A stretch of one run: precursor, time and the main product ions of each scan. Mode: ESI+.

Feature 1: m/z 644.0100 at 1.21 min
strong (>30%): 644.0080 487.2160 456.2218 399.1725 310.1301 292.1184
medium (5-30%): 547.2488 489.2273 488.2292 391.1560 390.1817 389.0673 348.1888 328.1342 308.1636 299.1323 286.1441 283.1790 264.1233 226.1210 166.0857 86.0991

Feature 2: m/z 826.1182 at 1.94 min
strong (>30%): 622.0283 188.0712
medium (5-30%): 623.0327 205.0979 189.0744
weak (<5%): 624.0367 540.0094 159.0885 146.0602

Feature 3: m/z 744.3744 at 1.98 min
strong (>30%): 744.3829 691.3504 690.3474 476.2135
medium (5-30%): 727.3661 726.3658 708.3460 692.3497 673.3391 672.3223 661.3380 660.3504 622.0371 477.2186 458.2048 446.2048 430.2076 237.1219 225.1251 215.1362 188.0722 129.1033

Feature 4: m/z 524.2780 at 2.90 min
strong (>30%): 425.7120 425.2104 171.1493
medium (5-30%): 508.2346 426.2130 377.1855 376.6824 245.1168 217.1345 199.1455 172.1519 98.0600
weak (<5%): 486.2706 480.2699 455.2635 395.1617 267.0946 229.1574 126.0546 120.0832 116.0708 86.0962

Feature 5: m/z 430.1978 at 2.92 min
strong (>30%): 430.1975 381.1665 380.6641 310.1596
medium (5-30%): 423.1877 407.1964 381.6715 371.6589 330.1404 316.1426 310.6605 287.1544 270.1317 261.1293 86.0959 84.0428
weak (<5%): 393.1080 366.1722 326.1706 296.1578 188.0708 110.0711

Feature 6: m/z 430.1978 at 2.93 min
strong (>30%): 430.1960 381.1622 380.6645 310.1614
medium (5-30%): 423.1987 407.6931 407.2064 381.6675 371.6621 365.1820 330.1423 316.1412 296.1620 287.1599 270.1358 188.0720 120.0835 86.0973 84.0429
weak (<5%): 383.1988 271.1579 215.1419

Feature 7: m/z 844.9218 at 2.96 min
strong (>30%): 656.3258 244.1292
medium (5-30%): 777.4127 743.0414 684.3608 657.3392 655.3404 609.3302 597.2615 567.2899 413.2059 395.1964 371.1676 365.2217 357.2088 341.1807 337.2304 271.1393 245.1299 226.1200 120.0804 86.0976

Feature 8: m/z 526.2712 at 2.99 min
strong (>30%): 229.1552
medium (5-30%): 407.1829 399.2010 389.1734 383.2288 371.2048 371.1623 361.1753 353.1481 343.1646 341.1468 315.1710 313.1529 286.1750 245.1283 230.1596 217.1341 216.1248 183.1497 180.1036 155.0818 127.0874

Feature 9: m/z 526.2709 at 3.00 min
strong (>30%): 229.1553
medium (5-30%): 399.2034 389.1732 383.2295 372.1636 371.1609 361.1757 353.1503 344.1697 343.1656 341.1522 315.1688 313.1567 286.1768 245.1302 230.1586 217.1333 216.1232 183.1479 155.0819 127.0879 120.0813

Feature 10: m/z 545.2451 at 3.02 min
strong (>30%): 518.7234 509.7287 503.7267 503.2296 485.7307 485.2329 470.2162 464.2154 462.1835 461.6886 449.1921 446.6837 428.6804 413.6754 408.1841 407.6795 360.1916 263.1384 244.1290 230.1154 229.1587 120.0818

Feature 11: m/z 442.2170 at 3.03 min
strong (>30%): 433.1965 430.8697 424.6852 424.1858 414.8745 414.2053 410.1955 405.2107 381.1804 368.6738 365.8494 360.6548 357.1814 297.1833 233.1304 216.1277 198.1130 171.1514 162.0935 116.0705 86.0961 85.0279

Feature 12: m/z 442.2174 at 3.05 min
strong (>30%): 433.6967 433.1939 430.2172 414.2027 366.1805 249.1629 216.1242
medium (5-30%): 410.1857 409.1938 396.7165 365.8511 359.6775 347.1666 338.1652 264.1263 198.1130 183.1111 162.0918 145.0490 120.0806 116.0754 86.0978

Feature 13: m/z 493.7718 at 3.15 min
strong (>30%): 365.2220 337.2251 268.1696 245.1290 235.1467 183.1485 136.0756 116.0708 86.0954
medium (5-30%): 409.3184 399.1956 360.2015 342.1813 338.2169 263.1406 252.1355 218.1366 217.1287 211.1439 173.1298 166.0917 155.0819

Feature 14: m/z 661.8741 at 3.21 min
strong (>30%): 245.1143
medium (5-30%): 583.3217 496.3201 486.2644 455.2637 397.2442 342.1811 246.1180 229.1539 148.0622 136.0754 120.0816 86.0946
weak (<5%): 593.3619 497.3040 496.2884 478.3097 441.2490 397.2088 345.7066 299.1779 295.1646

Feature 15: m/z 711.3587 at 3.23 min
strong (>30%): 674.3526 673.3392 429.2162 428.2149 189.0893
medium (5-30%): 698.3893 639.3506 599.3409 561.2800 527.2762 392.7010 391.2360 351.2563 331.1600 323.1756 294.1784 278.1598 230.1185 215.1333 212.1410 120.0782 110.0696

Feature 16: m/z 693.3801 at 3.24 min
strong (>30%): 583.3166 344.1835 229.1612 229.1183 86.0959
medium (5-30%): 690.3242 673.3500 622.0210 456.2881 441.7685 427.2790 416.7659 383.1766 355.1631 345.1906 277.1595 271.1772 254.1535 226.1541 226.1224 199.1115 198.1286

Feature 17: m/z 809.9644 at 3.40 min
strong (>30%): 360.1927
medium (5-30%): 459.2584 361.1934 263.1400
weak (<5%): 764.4141 753.3913 683.7392 640.2262 638.3412 517.0628 395.2593 362.2016 354.2190 315.1634 308.2061 228.1320 200.1376 197.1292 195.1075 129.1022 116.0737 104.0559

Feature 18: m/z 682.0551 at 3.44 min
strong (>30%): 680.3561 653.3668 360.1915 197.1315
medium (5-30%): 679.8755 654.3546 639.3499 633.3229 492.7493 453.2482 362.1948 361.1976 340.1595 323.1544 296.1907 264.1377 263.1381 230.1105 227.1233 226.1239 155.0797 120.0825

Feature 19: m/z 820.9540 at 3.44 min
strong (>30%): 707.8970 707.3918 360.1902
medium (5-30%): 817.8890 808.0804 765.9832 724.4247 708.8879 708.3871 624.9688 583.3347 580.3029 549.3127 528.2979 516.5696 509.2731 469.6726 415.1318 361.1855 344.1828 263.1393 258.1138

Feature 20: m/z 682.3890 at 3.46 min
strong (>30%): 453.2442 360.1905
medium (5-30%): 679.8657 638.3615 636.3528 635.3502 593.3380 541.2946 527.2850 425.2464 361.9312 361.1939 340.1670 298.1788 296.2006 264.1443 263.1363 245.1326 230.1143 226.1207 201.1218 197.1273

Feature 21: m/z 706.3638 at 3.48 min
strong (>30%): 644.0189 411.2262 399.2036 383.2306 337.2237 230.1124
medium (5-30%): 688.9793 622.0225 609.3390 594.3203 579.8503 574.2949 552.2572 499.9506 412.2308 383.1894 365.2231 360.1878 245.1170 217.0867 215.1400 86.0993

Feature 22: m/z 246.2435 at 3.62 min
strong (>30%): 246.2448
medium (5-30%): 229.2302 229.1038 228.2324 210.0114 189.9240 187.0355 177.0087 169.9855 166.0616 156.8876 133.0137 120.0773 116.0598 114.0939 106.0887 100.9917 98.9765 88.0733
weak (<5%): 224.9382 125.0929

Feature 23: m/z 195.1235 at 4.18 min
strong (>30%): 135.0437 107.0492
medium (5-30%): 192.9761 180.9101 179.1156 169.1298 165.1033 162.9329 156.9658 154.0746 145.0237 140.9306 137.0179 126.0779 120.0779 115.9568 107.0706 98.9639 94.0632 93.0678 88.9506

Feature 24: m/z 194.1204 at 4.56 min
strong (>30%): 135.0435 107.0491
medium (5-30%): 163.0610 162.9927 154.9624 151.0627 136.0484
weak (<5%): 191.9440 185.0240 161.0980 150.9381 149.1043 137.0710 136.9298 135.0795 130.9969 111.9404 108.0523 104.0951 84.9608

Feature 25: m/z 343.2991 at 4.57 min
strong (>30%): 240.2333
medium (5-30%): 324.1208 320.9485 292.9230 281.1695 273.1712 255.1109 239.1300 229.0881 225.9803 214.9185 206.9263 204.1362 180.0489 169.0846 167.0264 132.0457 131.0011 109.1014 96.9951 80.9454
weak (<5%): 188.9196

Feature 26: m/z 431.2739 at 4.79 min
strong (>30%): 431.2787
medium (5-30%): 377.1194 375.2127 355.0705 344.0567 312.3875 308.8876 272.8507 252.0538 209.8375 162.9168 136.9206 86.0970

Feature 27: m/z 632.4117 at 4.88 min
strong (>30%): 355.2641
medium (5-30%): 483.2628 466.2549 465.2526 447.2436 431.2771 374.2767 373.2740 356.2677 337.2545
weak (<5%): 448.2473 437.2751 429.2329 428.2643 419.2635 410.2583 357.2702 245.1551 227.1409

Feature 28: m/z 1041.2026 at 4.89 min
strong (>30%): 856.5329 855.5284 633.4142 632.9151 632.4124 373.2750
medium (5-30%): 857.5335 837.0627 836.5532 818.5854 817.5825 799.5721 634.4154 633.9156 624.4125 623.9125 623.4062 391.2859 374.2749 356.2666 355.2641
weak (<5%): 837.5195

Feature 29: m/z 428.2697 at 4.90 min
strong (>30%): 355.2635
medium (5-30%): 411.2224 373.2730 356.2659
weak (<5%): 412.2258 393.2171 357.2692 337.2584 319.2437 261.1830 254.2021 247.1690 245.1542 227.1801 213.1642 209.1341 199.1490 161.1334 159.1157 147.1170 145.1010 105.0703

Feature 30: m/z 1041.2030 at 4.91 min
strong (>30%): 855.5299 633.4166 632.9133 632.4130 373.2748
medium (5-30%): 857.5321 856.5315 837.5551 837.0585 836.5599 819.5831 818.5854 817.5840 633.9225 623.9106 623.4108 391.2864 374.2768 355.2637
weak (<5%): 634.4189 614.9010 614.4061

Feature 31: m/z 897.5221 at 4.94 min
strong (>30%): 489.2364
medium (5-30%): 882.5374 861.5340 828.1434 738.6545 651.8814 635.8886 608.3286 492.2384 491.2343 490.2387 454.2516 453.2593 447.2516 432.2810 431.2757 431.2382 373.2747
weak (<5%): 883.0106 807.1863 660.3947 355.2658

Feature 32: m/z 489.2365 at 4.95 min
strong (>30%): 465.2510 453.2598 447.2379 431.2739 429.2335
medium (5-30%): 483.2742 466.2491 456.2426 454.2573 448.2485 433.2438 432.2802 411.2296 379.1181 337.2567 319.2385 247.1777 241.1966 233.1892 192.0441 83.0585 80.9473

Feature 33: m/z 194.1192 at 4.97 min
strong (>30%): 135.0442 107.0477
medium (5-30%): 178.1276 176.9986 172.9150 163.0302 151.9427 148.0857 136.0474 122.0232 119.9596 76.9263

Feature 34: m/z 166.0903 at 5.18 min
strong (>30%): 84.9592
medium (5-30%): 120.0789 105.0470 104.0643 103.0511 102.9685 93.0703 93.0206 79.0560
weak (<5%): 155.0795 123.0924 121.0835

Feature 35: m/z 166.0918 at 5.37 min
strong (>30%): 84.9594
medium (5-30%): 149.0721 143.9964 139.1290 124.9662 124.0846 122.0829 120.0774 119.8633 103.0598 97.9893 93.0684
weak (<5%): 121.0826

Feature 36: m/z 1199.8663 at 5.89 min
strong (>30%): 415.2828
medium (5-30%): 808.5773 807.5743 433.2928 416.2859
weak (<5%): 809.5812 434.2970 417.2891

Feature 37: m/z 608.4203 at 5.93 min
strong (>30%): 358.2828 357.2792
medium (5-30%): 467.2669 450.2632 449.2583 431.2481 412.2748
weak (<5%): 608.4236 599.4195 468.2746 432.2482 421.2819 413.2450 403.7711 403.2649 359.2888 339.2713 275.1988 261.1906 247.1678 243.2146 221.1535

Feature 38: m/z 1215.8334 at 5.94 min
strong (>30%): 824.5424 823.5403
medium (5-30%): 829.5591 825.5460 431.2571
weak (<5%): 827.5390 826.5571 437.2635

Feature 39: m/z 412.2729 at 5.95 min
strong (>30%): 357.2802
medium (5-30%): 395.2198 358.2849 339.2659 261.1840 247.1704 221.1570 215.1803 195.1393 161.1319 107.0879
weak (<5%): 301.2169 275.2095 249.1842 229.1964 201.1642 181.1238 163.1486 149.1319 121.1038 109.1029 101.0590

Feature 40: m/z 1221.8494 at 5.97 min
strong (>30%): 830.5582 829.5541 437.2645
medium (5-30%): 831.5604 825.5452 824.5399 823.5396 438.2682
weak (<5%): 832.5548 827.5344 826.5388 439.2716 415.2797

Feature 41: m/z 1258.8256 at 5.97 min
strong (>30%): 475.2394 473.2413
medium (5-30%): 865.5317 476.2401 474.2427
weak (<5%): 867.5281 866.5324 852.5381 830.5548 829.5609

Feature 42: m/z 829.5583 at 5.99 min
strong (>30%): 437.2639
medium (5-30%): 829.5527 757.5223 439.2715 438.2657 437.1878 415.2863 357.2809
weak (<5%): 758.5255 628.3950 616.8818 593.8857 567.2166 438.1985 435.2523 419.6618 416.2820 339.2695 235.1755 183.1410

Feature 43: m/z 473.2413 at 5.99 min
strong (>30%): 449.2576 431.2439 415.2767 413.2303 395.2226
medium (5-30%): 471.3434 467.3021 467.2533 441.2276 439.2645 438.2558 437.2811 437.2564 433.2995 423.7419 416.2504 415.0728 337.0738 232.9329 225.1361 197.9298 80.9466

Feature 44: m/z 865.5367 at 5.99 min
strong (>30%): 475.2404 474.2470 473.2423 437.2617
medium (5-30%): 763.1326 722.8212 476.2428 474.2845 473.1780 439.2724 357.2820 215.1843 82.9440 80.9480
weak (<5%): 799.2224 619.8707 614.8472 591.3704 467.2512 461.2402 450.2522 449.3203

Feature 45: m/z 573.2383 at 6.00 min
strong (>30%): 437.2647
medium (5-30%): 573.2388 515.4792 505.2539 495.2419 495.1523 490.0167 486.1341 456.2872 451.1935 450.2545 439.2813 433.2570 431.2464 415.2897 358.2841 355.1689 282.1631 256.1084 225.0759 207.0592 135.9909

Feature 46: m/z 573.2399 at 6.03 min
strong (>30%): 437.2636
medium (5-30%): 545.2312 525.2888 512.1926 505.2566 489.1960 485.2822 462.2549 450.7910 440.9181 435.2405 433.2868 431.2412 428.8462 415.2742 339.2651 304.9036 245.0274 149.0186 143.1220 128.9578 99.9898

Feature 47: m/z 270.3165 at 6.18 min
strong (>30%): 270.3202
medium (5-30%): 268.3012 261.0398 252.1976 252.1235 242.9253 230.1528 226.2558 213.1377 212.0558 207.0333 186.2264 176.1486 103.1305

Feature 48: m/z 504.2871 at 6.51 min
strong (>30%): 311.1744 237.1037
medium (5-30%): 502.3626 488.3502 459.3003 439.2137 437.2582 391.2038 347.1827 312.1769 301.2131 284.3382 260.9990 255.1230 245.0828 238.1056 216.0992 211.1185 204.1036 196.0998 184.8895 163.0398

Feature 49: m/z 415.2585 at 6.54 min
strong (>30%): 415.2532
medium (5-30%): 413.6538 360.3177 327.1983 301.1578 288.1490 281.9952 279.1605 256.2087 234.9689 189.1621 184.8723 156.0712 128.9519 119.0843 83.0588

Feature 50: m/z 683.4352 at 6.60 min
strong (>30%): 683.4335
medium (5-30%): 170.8426
weak (<5%): 647.4392 510.2476 434.9131 434.7233 373.1662 356.0817 345.2388 344.2325 323.1201 320.8158 302.8563 294.8641 287.1701 267.2598 264.9181 226.9491 200.9468 106.9490 91.0567 87.0924

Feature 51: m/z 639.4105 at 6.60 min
strong (>30%): 639.4090
medium (5-30%): 636.4312 635.8760 438.8921 424.7798 329.2057 242.9414 226.8854 215.0892 200.9537 185.8940 179.1483 110.0703 106.9648
weak (<5%): 618.4218 553.3094 468.8291 368.8852 311.1555 302.8062 301.2108 283.2634

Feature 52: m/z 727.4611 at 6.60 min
strong (>30%): 727.4604
medium (5-30%): 725.1743 724.5304 597.4203 592.3244 557.2745 543.2076 522.9815 480.7626 477.7529 437.2645 368.9941 352.8348 345.2290 328.0657 320.8595 297.1210 252.8782 184.8893 133.0899 128.9496 90.9764

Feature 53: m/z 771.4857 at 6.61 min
strong (>30%): 771.4849 226.9531
medium (5-30%): 708.7488 591.1522 519.1866 505.7416 498.8277 474.3971 428.9048 380.8166 377.2370 362.8453 357.2763 336.9187 296.1381 295.8655 280.1631 244.9218 242.9450 238.8529 200.9533 153.1434

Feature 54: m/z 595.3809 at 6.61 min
strong (>30%): 595.3787
medium (5-30%): 546.6626 509.2674 453.2917 416.8022 411.1359 320.8649 287.0514 282.2867 253.8766 252.8760 200.9511 185.8895 184.8908 107.9752 90.9769
weak (<5%): 346.7465 309.1699 295.9893 267.8301 262.1536 173.0963

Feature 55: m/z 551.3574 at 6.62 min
strong (>30%): 551.3588
medium (5-30%): 548.4934 437.2658 407.1644 184.9738
weak (<5%): 548.3831 514.2004 465.2681 458.8122 381.2360 350.1929 345.2374 335.1374 304.1176 287.1122 223.0870 221.0797 197.0642 187.2131 158.9651 80.9480 78.9562

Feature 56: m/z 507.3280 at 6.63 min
strong (>30%): 507.3295
medium (5-30%): 479.2846 298.3493 230.0704 219.0946 206.0444 184.8882 167.0871 121.0241
weak (<5%): 452.2719 438.2112 437.1983 432.1262 411.0999 371.1024 354.1745 323.1240 306.1359 286.8393 185.8852 171.0601 164.9235

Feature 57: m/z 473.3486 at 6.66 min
strong (>30%): 473.3486 200.9512
medium (5-30%): 471.3296 471.2386 465.2871 458.4084 437.2603 431.3603 429.2978 355.1851 331.1502 279.1671 277.1866 273.1787 204.0600 148.0755 135.0779 132.9879 129.0492

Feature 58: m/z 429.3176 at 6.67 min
strong (>30%): 429.3186 90.9752
medium (5-30%): 226.9529 158.9626
weak (<5%): 427.3162 387.2209 282.8860 275.1375 199.1676

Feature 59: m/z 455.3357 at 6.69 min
strong (>30%): 455.3337
medium (5-30%): 317.2072 186.0095 184.8889
weak (<5%): 453.2913 381.2958 362.8330 325.2881 221.0984 217.0441 128.0728

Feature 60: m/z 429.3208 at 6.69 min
strong (>30%): 429.3174 90.9770
medium (5-30%): 330.1617 288.1676 269.1697 250.8814 226.9522 225.0474 158.9644 113.0608
weak (<5%): 427.3064 311.2976 303.2338 261.1490 227.2097 221.0774 184.9806 151.0736 128.9520 121.0979

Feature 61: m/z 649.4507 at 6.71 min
strong (>30%): 649.4511
medium (5-30%): 646.2720 421.2929 414.1524 408.8870 403.7826 403.3557 311.2217 263.0468 244.1431 215.1796 200.9492 197.1247 190.1177 82.9462
weak (<5%): 609.2808 464.7138 390.1719 334.9215 330.8368 244.8464 184.8931

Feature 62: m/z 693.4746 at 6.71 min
strong (>30%): 693.4774 226.9517
medium (5-30%): 685.7153 676.4598 673.4889 446.7511 438.2588 421.0143 405.8022 352.7979 333.0952 316.1521 311.3055 290.1107 285.0189 284.8375 284.8184 200.9523 177.0914 162.9068 90.9773 80.9475

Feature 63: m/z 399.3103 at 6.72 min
strong (>30%): 399.3060 129.0217
medium (5-30%): 397.2735 397.2327 312.2936 300.1539 291.1620 262.8649 195.1028 194.9397 185.8867 185.0838 177.1222 157.0164 153.0638 139.0014 123.1200 114.0880 83.0857
weak (<5%): 343.1127

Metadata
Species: Cutibacterium acnes
MS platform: maXis
Preparation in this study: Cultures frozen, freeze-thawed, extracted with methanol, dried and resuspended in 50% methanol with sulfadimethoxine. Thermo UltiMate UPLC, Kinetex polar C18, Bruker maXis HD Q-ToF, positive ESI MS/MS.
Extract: methanol
Strain: Propionibacterium acnes HL013PA1
Time: 72 h anaerobic incubation
Medium: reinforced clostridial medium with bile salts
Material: bacterial culture
Method: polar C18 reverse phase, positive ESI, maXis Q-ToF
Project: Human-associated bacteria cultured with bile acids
